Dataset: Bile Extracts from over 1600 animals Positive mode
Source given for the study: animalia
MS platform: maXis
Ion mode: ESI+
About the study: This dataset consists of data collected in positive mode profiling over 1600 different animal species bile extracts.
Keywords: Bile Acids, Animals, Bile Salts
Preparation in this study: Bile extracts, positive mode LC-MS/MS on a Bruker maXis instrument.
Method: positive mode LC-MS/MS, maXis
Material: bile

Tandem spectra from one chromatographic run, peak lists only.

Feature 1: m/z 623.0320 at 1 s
Peak m/z	Abundance
287.9478	4.7
289.9416	8.8
291.9388	6.2
329.9593	4.4
331.9556	14.2
351.9597	11.5
373.9648	4.7
393.9703	21.5
395.9684	5.1
413.9732	13.2
415.9720	15.5
416.9630	4.4
455.9884	15.5
457.9828	7.3
475.9942	25.6
477.9908	37.8
478.9886	5.1
540.0063	100.0
541.0109	10.7
558.0176	33.8
559.0223	4.8
623.0312	92.2

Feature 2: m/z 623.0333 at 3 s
Peak m/z	Abundance
269.9394	4.2
289.9454	6.5
290.9266	4.2
329.9550	3.8
331.9568	8.1
351.9572	7.7
352.9472	3.9
353.9548	5.0
393.9713	19.6
413.9751	13.3
415.9759	13.3
455.9884	16.5
457.9814	4.4
475.9909	18.6
477.9901	35.8
478.9846	3.9
539.9047	6.4
540.0073	100.0
541.0110	11.4
558.0158	26.8
559.0215	4.1
623.0301	87.9

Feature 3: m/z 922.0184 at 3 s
Peak m/z	Abundance
301.1352	1.3
618.0329	1.3
622.0106	1.5
677.9766	2.8
789.9685	1.8
790.0118	3.3
922.0138	100.0

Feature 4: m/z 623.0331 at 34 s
Peak m/z	Abundance
125.9921	6.0
269.9386	5.3
287.9483	6.4
289.9469	6.7
290.9244	4.9
291.9389	5.9
331.9540	16.1
351.9590	8.9
353.9438	6.3
393.9678	24.1
413.9752	15.3
415.9709	13.4
455.9839	21.8
457.9837	7.3
475.9927	22.2
477.9889	40.4
478.9849	5.5
540.0058	100.0
541.0056	11.4
558.0153	32.8
559.0201	6.3
623.0313	91.0

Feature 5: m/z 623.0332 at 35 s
Peak m/z	Abundance
269.9364	5.8
287.9486	5.4
289.9435	9.1
331.9572	10.7
333.9471	6.5
351.9527	5.4
352.9449	5.4
353.9594	5.5
373.9571	5.1
393.9702	25.4
395.9646	5.7
413.9782	18.3
415.9762	17.2
455.9899	23.3
457.9823	7.5
475.9944	25.6
477.9901	39.9
539.8959	5.9
540.0053	100.0
541.0064	16.5
558.0177	34.7
623.0310	90.6

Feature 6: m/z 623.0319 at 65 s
Peak m/z	Abundance
125.9921	5.2
269.9388	5.2
287.9497	4.7
289.9417	9.2
290.9280	5.0
291.9362	5.1
331.9528	13.2
351.9604	7.7
353.9532	5.3
393.9671	26.0
395.9692	4.3
413.9780	16.9
415.9724	16.4
455.9873	24.7
457.9799	6.0
475.9929	24.5
477.9899	43.3
478.9848	5.1
540.0061	99.0
540.9977	13.5
558.0187	38.8
623.0314	100.0

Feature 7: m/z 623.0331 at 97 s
Peak m/z	Abundance
287.9478	5.3
289.9415	8.4
290.9245	4.4
291.9417	5.4
311.9458	4.2
331.9524	13.2
351.9594	10.9
353.9532	4.9
373.9649	4.7
393.9685	24.1
413.9747	13.3
415.9719	14.3
455.9880	23.5
457.9841	7.3
475.9935	23.6
477.9885	39.5
478.9816	4.9
540.0060	100.0
541.0089	9.7
558.0164	34.4
559.0181	4.7
623.0341	91.7

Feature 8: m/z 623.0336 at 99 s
Peak m/z	Abundance
204.9765	4.4
269.9365	4.9
287.9497	4.9
289.9424	7.1
290.9297	4.6
331.9551	12.2
333.9540	4.9
351.9627	8.8
353.9559	6.0
391.9764	4.6
393.9714	24.7
413.9771	12.4
415.9703	14.8
455.9868	18.6
457.9797	6.5
475.9930	21.4
477.9882	39.0
478.9937	5.4
540.0063	100.0
541.0089	12.7
558.0173	33.5
623.0319	87.3

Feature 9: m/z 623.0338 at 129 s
Peak m/z	Abundance
125.9925	4.5
287.9468	4.3
289.9417	5.4
290.9226	5.3
311.9494	4.3
329.9628	4.2
331.9533	13.5
351.9564	10.1
353.9563	4.6
393.9698	23.5
413.9765	14.6
415.9725	11.9
455.9859	20.6
457.9812	6.5
475.9938	22.5
477.9891	45.1
478.9894	4.2
540.0068	100.0
541.0077	12.8
558.0164	32.1
559.0205	4.0
623.0325	89.7

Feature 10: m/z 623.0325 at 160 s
Peak m/z	Abundance
287.9478	4.2
289.9430	6.1
291.9361	4.1
331.9519	13.4
349.9657	4.0
351.9587	10.4
353.9531	5.4
373.9661	5.9
391.9739	5.3
393.9722	23.9
395.9678	4.8
413.9738	12.6
415.9742	15.0
455.9883	19.0
457.9885	6.5
475.9944	22.8
477.9897	40.8
478.9924	4.5
540.0059	100.0
541.0118	11.5
558.0148	35.1
623.0312	99.4

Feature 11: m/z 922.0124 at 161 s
Peak m/z	Abundance
95.0060	1.3
279.0815	2.3
301.0136	3.4
301.0724	49.5
302.0745	9.5
303.0656	2.9
319.0791	2.0
643.1279	1.4
643.5989	1.3
659.5597	1.4
677.9296	1.8
677.9800	2.8
721.8411	1.6
773.4215	1.3
790.0074	2.5
824.9058	1.3
922.0150	100.0

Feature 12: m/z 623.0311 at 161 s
Peak m/z	Abundance
269.9378	5.8
274.9342	4.4
289.9416	7.0
290.9295	6.4
291.9423	5.0
329.9571	4.2
331.9535	13.3
333.9469	4.7
351.9561	8.8
353.9564	5.2
393.9693	22.6
413.9745	15.4
415.9722	16.2
455.9841	20.8
457.9835	8.0
475.9903	21.4
477.9886	37.5
478.9839	5.6
540.0063	100.0
541.0098	13.1
558.0189	33.2
623.0322	90.4

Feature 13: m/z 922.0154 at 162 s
Peak m/z	Abundance
227.0480	1.4
301.0685	27.7
302.0602	5.1
303.0769	2.5
366.4423	1.8
453.9339	1.5
542.5109	1.7
554.5283	1.6
572.0107	1.5
677.9805	1.8
741.5607	1.3
789.8615	1.7
790.0052	1.7
922.0126	100.0

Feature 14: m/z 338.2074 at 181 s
Peak m/z	Abundance
97.0542	4.3
116.0541	3.7
135.0894	4.9
163.0870	64.1
164.0853	5.9
180.1107	3.6
181.0594	9.8
181.0979	100.0
182.1014	17.6
183.1070	6.9
212.0159	4.1
217.1042	3.6
246.1574	7.3
268.9871	3.5
276.0847	4.5
320.1169	3.8

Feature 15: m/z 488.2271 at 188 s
Peak m/z	Abundance
126.0612	6.3
157.0485	7.3
180.0655	6.1
203.0736	6.4
208.8467	6.2
216.0843	7.5
229.0899	8.2
237.1650	5.7
300.1097	5.7
314.1112	5.9
318.1295	5.8
385.1070	6.1
390.1226	8.0
390.2581	57.7
391.2222	9.4
391.2638	15.0
408.2745	100.0
409.2818	43.9
410.2850	9.6
425.0500	6.0
485.2764	7.1
488.2248	16.7

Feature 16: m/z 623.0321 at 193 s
Peak m/z	Abundance
125.9918	5.7
287.9443	4.1
289.9423	6.2
290.9282	4.6
329.9522	4.1
331.9496	14.2
333.9470	4.3
351.9595	7.4
353.9542	5.6
393.9690	20.2
413.9767	12.9
415.9711	14.6
455.9889	21.8
457.9815	6.5
475.9948	20.9
477.9891	37.9
478.9879	4.8
540.0058	100.0
541.0129	12.2
558.0162	28.2
559.0160	4.3
623.0337	81.2

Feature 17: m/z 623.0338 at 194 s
Peak m/z	Abundance
125.9919	4.4
204.9755	4.9
287.9466	6.3
289.9417	6.6
291.9354	4.8
329.9573	4.6
331.9529	12.3
333.9499	5.4
351.9564	8.1
353.9575	4.5
393.9703	22.8
395.9694	4.9
413.9792	15.8
415.9744	15.7
455.9887	22.4
457.9821	7.1
475.9940	22.6
477.9914	36.6
540.0065	100.0
541.0065	12.0
558.0184	35.5
623.0318	82.3

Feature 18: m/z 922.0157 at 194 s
Peak m/z	Abundance
280.1229	1.6
421.2397	1.5
430.1597	1.7
465.8206	1.6
501.5286	1.5
565.9565	1.6
677.9988	1.6
789.9671	2.8
790.0080	2.5
922.0182	100.0

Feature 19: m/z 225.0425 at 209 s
Peak m/z	Abundance
96.0855	3.8
128.9517	4.2
128.9875	3.4
144.0634	3.5
153.0166	3.8
164.9590	4.4
167.0215	3.6
190.9492	3.5
190.9991	6.2
207.0124	5.6
207.0384	16.2
209.0154	20.2
220.8860	3.9
225.0427	100.0

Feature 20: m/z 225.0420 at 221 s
Peak m/z	Abundance
148.9366	5.4
149.0268	5.8
166.0419	5.0
167.0202	4.4
190.9939	10.0
191.0510	4.4
192.9777	5.4
193.0625	4.5
200.1092	5.6
207.0343	5.4
209.0101	9.5
225.0428	100.0

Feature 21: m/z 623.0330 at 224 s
Peak m/z	Abundance
269.9344	5.5
287.9461	4.5
289.9439	8.9
290.9262	4.9
331.9555	11.9
333.9541	4.1
351.9597	9.9
353.9581	4.3
393.9707	17.4
395.9698	4.6
413.9762	14.0
415.9687	12.2
455.9845	21.2
457.9723	4.9
475.9923	23.4
477.9886	35.8
478.9783	4.5
540.0058	100.0
541.0119	14.4
558.0146	34.4
559.0234	4.0
623.0346	87.3

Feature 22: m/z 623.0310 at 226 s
Peak m/z	Abundance
269.9395	4.5
287.9514	5.0
289.9434	5.8
331.9518	12.9
333.9492	5.3
351.9592	9.6
353.9595	4.8
373.9648	5.3
393.9708	25.4
395.9651	4.5
413.9778	16.4
415.9735	12.6
455.9872	17.2
457.9879	7.9
475.9931	22.9
477.9876	46.1
478.9834	6.7
540.0062	100.0
541.0114	12.0
558.0172	35.6
559.0195	5.3
623.0317	97.7

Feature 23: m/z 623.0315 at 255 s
Peak m/z	Abundance
204.9714	4.5
269.9377	5.6
289.9428	7.9
290.9267	5.2
331.9519	12.7
351.9615	10.1
352.9447	4.5
353.9581	4.8
391.9766	4.3
393.9708	23.2
395.9716	6.3
413.9763	13.1
415.9698	13.7
455.9918	19.0
457.9863	5.7
475.9944	24.5
477.9883	42.9
540.0066	100.0
541.0074	13.1
558.0172	37.3
559.0227	5.6
623.0307	89.3

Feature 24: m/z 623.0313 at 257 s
Peak m/z	Abundance
125.9907	5.0
274.9336	3.9
287.9505	4.7
289.9424	7.2
331.9558	12.2
351.9623	9.9
393.9683	23.2
395.9652	5.0
413.9782	13.5
415.9751	14.6
455.9879	21.3
457.9859	5.3
475.9890	22.6
476.9940	4.7
477.9869	39.1
478.9925	5.3
539.8973	4.2
540.0056	100.0
541.0079	10.6
558.0179	29.3
559.0226	4.4
623.0310	92.1

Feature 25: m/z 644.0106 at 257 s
Peak m/z	Abundance
158.0849	10.8
199.1493	12.9
209.1424	10.0
213.1667	19.3
227.1461	18.6
229.1558	11.6
301.0137	11.5
319.2383	20.1
337.2123	11.1
337.2481	46.9
338.2389	16.1
338.2661	14.2
355.2685	10.3
359.2528	15.3
412.2846	65.2
413.2522	13.5
414.2984	12.8
430.2932	10.9
554.1376	9.7
554.2429	100.0
555.2625	29.2
572.2572	11.3

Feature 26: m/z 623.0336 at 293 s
Peak m/z	Abundance
125.9922	4.5
287.9503	6.0
289.9464	9.4
290.9277	5.1
329.9621	6.0
331.9525	10.8
351.9617	9.4
353.9583	5.6
393.9704	22.5
395.9736	4.5
413.9756	14.3
415.9711	14.4
455.9897	23.7
457.9882	5.8
475.9936	21.8
477.9892	39.7
478.9851	7.1
540.0077	95.5
541.0096	12.2
558.0158	31.6
559.0235	4.5
623.0328	100.0

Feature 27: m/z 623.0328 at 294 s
Peak m/z	Abundance
269.9402	4.9
289.9432	5.9
290.9315	4.0
311.9477	3.9
329.9566	4.5
331.9531	9.2
351.9627	9.6
353.9550	6.3
373.9615	4.3
393.9697	17.8
413.9751	14.4
415.9724	11.4
455.9868	15.6
457.9806	6.0
475.9929	23.5
477.9901	33.8
478.9781	4.9
540.0070	94.1
541.0133	11.2
558.0151	30.7
559.0219	3.7
623.0324	100.0

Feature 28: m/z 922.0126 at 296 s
Peak m/z	Abundance
107.0872	2.7
272.1476	2.6
373.8248	2.7
383.2778	3.4
391.1350	2.7
401.3102	5.2
431.2686	2.5
432.3062	3.4
452.2695	3.5
470.2234	2.6
470.2846	19.4
471.2917	11.4
472.2551	2.6
472.3033	10.2
473.3008	3.4
476.1597	2.6
488.2640	2.6
562.2580	2.8
596.2567	3.0
604.2972	2.7
790.0038	3.4
922.0139	100.0

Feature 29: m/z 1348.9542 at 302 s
Peak m/z	Abundance
414.2995	65.7
415.3007	17.2
416.3064	2.9
432.3096	100.0
433.3137	27.3
434.3167	4.0
450.3202	65.4
451.3235	18.4
452.3271	3.2
899.6380	14.6
900.6424	9.6
901.6439	2.7

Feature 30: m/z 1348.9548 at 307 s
Peak m/z	Abundance
414.2990	30.7
415.3021	8.5
432.3095	30.3
433.3133	8.3
450.3200	100.0
451.3233	29.1
452.3269	4.5
899.6362	20.6
900.6401	12.5
901.6435	3.8

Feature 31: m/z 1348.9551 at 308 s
Peak m/z	Abundance
414.2988	35.5
415.3017	9.8
432.3097	33.1
433.3136	9.2
450.3199	100.0
451.3238	29.0
452.3275	4.5
899.6374	9.4
900.6418	5.1

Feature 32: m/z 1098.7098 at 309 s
Peak m/z	Abundance
339.2635	4.4
414.2987	100.0
415.3023	31.4
416.3047	4.0
432.3107	28.5
433.3127	8.4
450.3186	17.1
451.3251	4.0

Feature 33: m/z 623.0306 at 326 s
Peak m/z	Abundance
125.9914	4.7
287.9465	5.7
289.9446	8.8
290.9286	5.0
331.9518	11.0
351.9607	9.3
352.9360	4.5
353.9552	5.6
354.9381	4.4
393.9689	20.2
394.9713	4.1
413.9712	13.4
415.9680	15.4
455.9847	19.0
457.9816	5.9
475.9945	19.8
477.9888	47.7
478.9827	4.4
540.0063	95.2
541.0087	9.6
558.0168	35.4
623.0319	100.0

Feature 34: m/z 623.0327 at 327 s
Peak m/z	Abundance
269.9347	4.8
287.9482	7.0
289.9459	7.7
290.9283	7.0
331.9539	13.2
351.9596	9.6
352.9472	9.0
353.9602	5.6
393.9702	25.7
395.9709	6.0
413.9775	22.4
415.9711	17.4
455.9888	23.0
457.9803	7.1
475.9946	24.4
477.9861	37.3
478.9823	5.8
540.0048	100.0
541.0083	11.7
558.0143	34.7
559.0251	5.7
623.0318	88.7

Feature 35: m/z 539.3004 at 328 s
Peak m/z	Abundance
125.0007	3.9
142.9372	3.2
184.0732	34.0
185.0751	2.8
441.3300	21.7
442.3098	3.9
442.3442	6.3
443.3443	2.2
459.2587	5.2
459.3412	100.0
459.4961	2.2
460.2632	3.3
460.3487	39.8
461.3446	5.0
477.3463	4.5
478.3419	2.0

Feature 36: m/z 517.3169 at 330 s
Peak m/z	Abundance
104.1096	20.4
107.0872	4.9
133.0991	6.6
146.9842	5.6
157.0999	6.1
159.1162	9.5
173.1355	5.0
184.0726	100.0
185.0787	8.0
213.1430	5.8
213.1644	10.5
227.1806	8.5
241.1954	5.3
255.2109	7.4
311.2545	5.3
365.3167	18.2
366.3261	5.0
383.3215	12.2
463.2277	9.5
463.2890	41.8
464.2865	15.8
465.3034	6.5

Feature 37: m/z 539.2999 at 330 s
Peak m/z	Abundance
109.1030	4.2
146.9827	7.4
149.1351	5.1
184.0766	35.6
187.1135	4.7
201.1594	4.8
203.1750	4.2
339.2543	5.2
431.2618	8.8
432.2474	7.2
439.2981	4.8
441.1985	4.3
441.2756	6.5
441.3264	47.2
442.3466	11.8
449.2505	4.6
459.2248	6.0
459.3421	100.0
460.3399	27.6
481.2299	12.4
486.3198	4.7
522.2599	5.4

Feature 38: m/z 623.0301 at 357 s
Peak m/z	Abundance
267.9482	4.5
269.9319	5.2
289.9443	8.5
290.9288	4.2
291.9380	4.8
331.9523	11.1
333.9498	8.8
351.9644	9.4
353.9600	4.5
393.9718	24.5
395.9687	5.0
413.9781	14.0
415.9691	14.6
455.9891	20.8
457.9865	8.9
475.9922	19.2
477.9903	45.9
540.0067	100.0
541.0058	21.0
558.0166	34.9
559.0190	5.3
623.0275	81.2

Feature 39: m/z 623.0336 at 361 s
Peak m/z	Abundance
269.9423	5.1
287.9483	6.1
289.9422	7.8
290.9273	4.8
311.9476	4.8
329.9625	5.4
331.9527	14.8
333.9525	5.8
351.9624	12.0
393.9657	20.1
413.9786	13.5
415.9683	13.2
416.9565	5.9
455.9881	22.6
475.9939	21.2
477.9895	41.5
478.9933	5.7
540.0082	94.8
541.0120	12.5
558.0168	30.3
559.0271	5.3
623.0333	100.0

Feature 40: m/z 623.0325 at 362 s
Peak m/z	Abundance
125.9890	6.2
269.9363	5.6
287.9490	7.5
289.9408	9.9
291.9407	4.7
329.9594	5.0
331.9571	12.8
351.9354	5.7
351.9620	6.2
393.9697	28.0
395.9596	6.1
413.9750	17.3
415.9779	12.2
455.9853	17.0
457.9852	6.1
475.9974	22.6
477.9850	35.6
540.0063	100.0
541.0068	12.9
558.0197	32.7
559.0241	4.9
623.0316	80.6

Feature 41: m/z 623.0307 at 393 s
Peak m/z	Abundance
248.9833	5.6
287.9440	5.4
289.9402	7.8
291.9379	5.7
329.9585	7.0
331.9544	13.2
333.9405	5.5
351.9594	10.2
353.9554	6.1
373.9655	5.9
391.9750	5.1
393.9699	22.0
413.9794	15.1
415.9699	11.9
455.9804	22.8
456.9881	5.5
475.9943	21.6
477.9895	38.2
540.0058	88.9
541.0096	10.2
558.0182	32.9
623.0301	100.0

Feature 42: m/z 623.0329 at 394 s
Peak m/z	Abundance
287.9498	7.5
288.9347	7.2
289.9374	5.5
290.9272	5.8
291.9390	6.5
329.9606	5.8
331.9539	16.5
351.9584	8.7
353.9597	5.7
393.9724	23.0
411.9776	5.3
413.9711	16.3
415.9754	17.6
455.9857	21.4
457.9839	7.2
475.9888	18.1
477.9893	51.5
478.9703	6.2
540.0051	100.0
541.0027	12.9
558.0190	42.4
623.0326	79.2

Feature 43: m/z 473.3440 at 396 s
Peak m/z	Abundance
132.0889	3.6
154.0524	3.4
175.1542	3.1
184.0749	3.4
193.0217	3.1
305.1404	3.4
470.2645	4.3
471.3265	3.4
473.3434	100.0

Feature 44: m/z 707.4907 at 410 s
Peak m/z	Abundance
109.0977	3.2
126.0103	3.4
135.0080	6.4
142.9410	4.3
158.9691	3.3
184.0396	7.0
184.0744	73.6
185.0749	16.5
186.0758	5.1
250.9025	3.4
288.0458	3.3
298.9312	3.3
303.0838	3.3
365.2397	3.4
388.1901	3.9
425.2212	5.7
622.0330	3.2
643.9830	6.8
651.2755	3.2
707.4882	100.0

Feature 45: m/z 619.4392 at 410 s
Peak m/z	Abundance
165.0923	6.3
269.9307	4.2
287.9477	4.1
289.9440	5.1
290.9286	3.7
331.9537	9.7
333.9431	4.3
351.9626	7.3
352.9399	3.7
373.9650	4.9
393.9606	11.9
413.9818	8.9
415.9719	6.5
455.9883	15.6
475.9921	14.0
476.9956	4.2
477.9948	22.3
478.9908	4.0
540.0051	68.3
541.0038	6.5
558.0178	21.2
619.4382	100.0

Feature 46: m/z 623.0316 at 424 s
Peak m/z	Abundance
204.9655	5.0
289.9379	6.7
290.9274	5.8
329.9488	4.6
331.9525	12.3
351.9586	7.6
352.9531	4.9
353.9582	5.5
373.9698	6.4
393.9712	25.3
413.9804	14.0
415.9728	10.9
416.9587	5.2
455.9875	19.6
457.9805	5.2
475.9942	28.6
477.9896	27.3
540.0062	100.0
541.0072	11.0
558.0190	36.7
559.0218	4.9
623.0321	75.4

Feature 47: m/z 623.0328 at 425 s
Peak m/z	Abundance
125.9896	5.1
289.9406	8.7
290.9225	4.7
331.9506	14.0
351.9546	7.9
353.9485	7.0
393.9680	20.8
395.9667	6.0
413.9739	12.3
415.9464	5.9
415.9756	10.2
455.9916	19.8
457.9843	9.8
475.9917	22.1
477.9896	38.5
478.9921	7.1
539.8738	6.2
540.0049	100.0
541.0076	13.7
558.0159	27.8
559.0076	5.0
623.0242	79.6

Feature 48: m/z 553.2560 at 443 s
Peak m/z	Abundance
221.0549	4.4
234.9377	4.7
240.0975	4.7
285.0404	4.6
285.0907	4.6
349.2086	5.2
369.3280	5.1
419.1736	10.3
465.2268	5.4
494.2814	6.9
553.2566	100.0

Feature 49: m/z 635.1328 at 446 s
Peak m/z	Abundance
152.9224	2.9
184.0323	3.1
226.9452	4.3
264.2616	8.9
339.2972	3.4
339.9314	3.1
351.2285	7.3
391.2764	3.1
409.2879	3.1
618.1199	3.1
633.1550	5.2
635.1315	100.0

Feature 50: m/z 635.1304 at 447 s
Peak m/z	Abundance
158.9705	4.4
184.0677	4.7
206.9068	4.3
215.1795	7.3
226.9559	8.4
264.2639	10.6
302.1581	4.6
351.2344	5.6
617.1467	9.2
619.1085	4.4
633.1477	7.5
635.1266	100.0

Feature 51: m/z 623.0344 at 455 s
Peak m/z	Abundance
167.9988	6.2
287.9466	7.4
291.9396	6.8
311.9518	11.7
331.9501	14.3
333.9459	7.0
351.9556	10.0
353.9506	11.2
373.9663	7.2
393.9683	23.8
413.9743	26.0
415.9702	14.2
455.9880	29.9
457.9827	6.7
475.9929	17.7
477.9903	44.0
478.9841	6.6
496.0012	6.4
540.0047	100.0
541.0142	13.5
558.0158	36.4
623.0314	79.6

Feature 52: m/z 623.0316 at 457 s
Peak m/z	Abundance
125.9934	5.4
287.9511	6.1
289.9397	8.1
329.9534	5.0
331.9565	10.7
333.9484	5.3
351.9648	7.2
352.9523	4.9
353.9550	6.1
391.9703	4.9
393.9715	17.3
395.9696	4.8
413.9740	14.9
415.9730	15.0
455.9871	20.2
475.9959	22.5
477.9932	40.8
478.9677	5.4
540.0055	100.0
541.0094	13.2
558.0161	28.5
623.0325	63.5

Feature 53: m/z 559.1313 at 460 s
Peak m/z	Abundance
114.0744	1.6
225.0412	1.4
225.0753	2.6
227.0081	1.8
227.0455	2.5
228.0450	1.5
299.0632	2.0
300.0745	2.0
301.0594	2.4
355.0562	1.7
358.0328	1.5
559.1329	100.0

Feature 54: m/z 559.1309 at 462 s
Peak m/z	Abundance
135.1085	2.0
149.0247	4.0
184.0701	2.2
192.0921	1.6
203.0708	3.0
223.0524	4.3
225.0409	3.6
226.0464	2.2
230.9560	2.1
299.0630	2.4
300.0709	2.5
301.0628	2.7
305.0213	1.8
341.2372	4.5
357.0650	4.6
358.0781	1.8
359.2440	4.3
361.0276	1.8
415.1992	2.2
415.2786	1.8
557.4001	1.8
559.1310	100.0

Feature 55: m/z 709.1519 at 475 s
Peak m/z	Abundance
165.0623	4.3
184.0704	23.8
185.0759	4.6
226.9560	4.7
244.9836	5.2
351.2214	4.2
353.2619	4.2
365.2738	5.4
707.1761	16.9
709.1476	100.0

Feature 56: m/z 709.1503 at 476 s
Peak m/z	Abundance
164.9182	2.8
174.9514	3.9
176.9938	2.4
184.0687	26.5
185.0318	2.8
200.9563	8.5
222.8880	2.3
232.8986	2.8
244.9854	4.5
379.2034	2.3
478.3825	2.7
647.3985	2.3
692.1497	3.9
707.2006	3.3
709.1518	100.0

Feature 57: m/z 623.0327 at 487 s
Peak m/z	Abundance
226.9532	11.6
269.9328	10.9
289.9374	9.8
290.9314	10.7
331.9524	24.0
333.9545	9.7
351.9414	12.2
351.9607	12.4
373.9667	16.6
393.9716	36.5
413.9712	25.0
415.9668	21.6
455.9868	33.6
475.9966	36.8
477.9934	36.1
478.9879	11.5
540.0077	100.0
541.0226	15.4
558.0186	37.9
620.0976	12.1
621.1000	16.9
623.0304	91.7

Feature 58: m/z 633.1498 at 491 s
Peak m/z	Abundance
158.9656	0.6
223.0687	0.6
226.9513	1.7
227.0392	1.0
264.2610	0.7
300.0576	0.7
301.0582	0.5
355.0624	0.7
357.0641	0.7
494.2858	0.7
598.9050	0.6
633.1498	100.0

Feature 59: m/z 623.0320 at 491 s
Peak m/z	Abundance
204.9665	8.0
226.9528	6.2
245.9385	6.7
248.9808	6.4
287.9498	8.6
290.9333	7.6
331.9580	17.9
351.9610	12.3
352.9522	6.6
393.9673	24.3
395.9732	7.4
413.9795	12.9
415.9160	6.1
415.9787	18.5
455.9816	27.5
457.9795	8.0
475.9933	30.2
477.9880	53.6
540.0067	100.0
541.0162	12.5
558.0228	31.1
623.0352	78.1

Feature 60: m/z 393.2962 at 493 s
Peak m/z	Abundance
108.0843	4.4
121.0286	5.6
148.9535	4.0
148.9894	9.2
149.0230	100.0
150.0263	10.5
167.0314	6.7
184.0740	32.0
198.1877	5.5
213.1676	4.1
264.2661	24.1
375.2059	4.2

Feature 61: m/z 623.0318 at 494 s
Peak m/z	Abundance
204.9784	11.1
226.9549	10.8
245.9363	8.7
289.9421	13.1
290.9166	9.2
291.9335	8.4
331.9530	18.7
351.9672	8.4
353.9648	9.0
393.9642	22.3
411.9800	8.2
413.9749	18.6
415.9727	26.0
455.9857	24.0
457.9770	15.3
475.9786	17.4
477.9777	42.9
539.9313	16.8
540.0034	100.0
541.0066	17.1
558.0143	32.9
623.0266	95.9

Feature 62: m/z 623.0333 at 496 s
Peak m/z	Abundance
206.9622	8.5
216.9191	10.4
269.9325	10.3
287.9397	8.0
289.9450	7.6
290.9192	10.8
331.9608	20.8
351.9578	10.5
393.9686	26.6
413.9749	17.8
415.9836	11.3
455.9739	15.5
455.9960	22.2
457.9819	8.5
476.0000	23.0
477.9474	14.5
477.9863	29.0
540.0060	100.0
540.9900	10.8
541.0157	15.8
558.0152	29.7
623.0309	96.0

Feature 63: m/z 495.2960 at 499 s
Peak m/z	Abundance
135.0043	5.2
158.9616	5.0
184.0692	7.6
184.8892	24.6
226.9445	7.4
228.0605	4.7
269.1501	4.9
495.2914	100.0
